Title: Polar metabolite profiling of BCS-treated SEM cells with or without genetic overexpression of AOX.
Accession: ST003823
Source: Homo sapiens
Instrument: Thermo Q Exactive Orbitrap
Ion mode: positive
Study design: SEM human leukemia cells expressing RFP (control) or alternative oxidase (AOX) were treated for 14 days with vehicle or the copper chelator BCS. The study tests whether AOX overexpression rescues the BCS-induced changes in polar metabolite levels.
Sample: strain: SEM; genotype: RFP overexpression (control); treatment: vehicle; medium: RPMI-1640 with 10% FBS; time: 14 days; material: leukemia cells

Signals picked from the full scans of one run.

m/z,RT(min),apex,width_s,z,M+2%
229.198,14.98,7.1e4,401,-,-
436.339,14.98,5.2e4,166,-,-
617.817,15.06,4.2e4,17,-,-
182.165,15.09,4.1e4,372,-,-
296.044,15.14,6.0e4,99,-,-
241.154,15.19,6.0e4,469,-,-
262.887,15.27,5.3e4,19,-,-
257.932,15.29,1.3e5,17,-,-
456.936,15.37,1.4e5,19,1,-
434.954,15.37,5.3e4,9,-,-
429.998,15.40,8.7e4,12,-,-
116.045,15.42,1.0e5,47,-,-
779.511,15.42,4.1e4,15,-,-
134.056,15.47,7.7e4,42,-,-
168.138,15.47,4.3e4,207,-,-
828.585,15.47,4.1e4,20,-,-
284.196,15.55,5.8e4,95,-,-
89.107,15.89,1.7e5,278,-,-
798.991,15.94,6.5e4,23,-,-
167.106,15.96,6.2e4,476,-,-
141.051,16.04,4.2e4,313,-,-
311.944,16.38,5.7e4,149,-,-
180.044,16.46,5.5e4,216,-,-
158.165,16.54,3.4e5,76,1,-
176.103,16.54,7.9e4,28,-,-
367.091,16.54,5.3e4,97,-,-
176.139,16.54,5.1e4,9,-,-
375.935,16.79,6.9e4,131,-,-
274.993,16.98,5.6e4,145,-,-
351.935,17.05,9.0e4,132,-,-
164.103,17.05,6.4e4,48,-,-
233.967,17.05,4.2e4,131,-,-
221.016,17.05,4.1e4,131,-,-
297.959,17.08,6.4e4,104,-,-
452.879,17.16,6.1e4,100,-,-
273.959,17.24,4.6e4,93,-,-
374.901,17.34,1.5e5,84,-,-
198.000,17.42,5.7e4,129,-,-
151.111,17.55,4.7e4,461,-,-
438.839,17.55,4.6e4,53,-,-
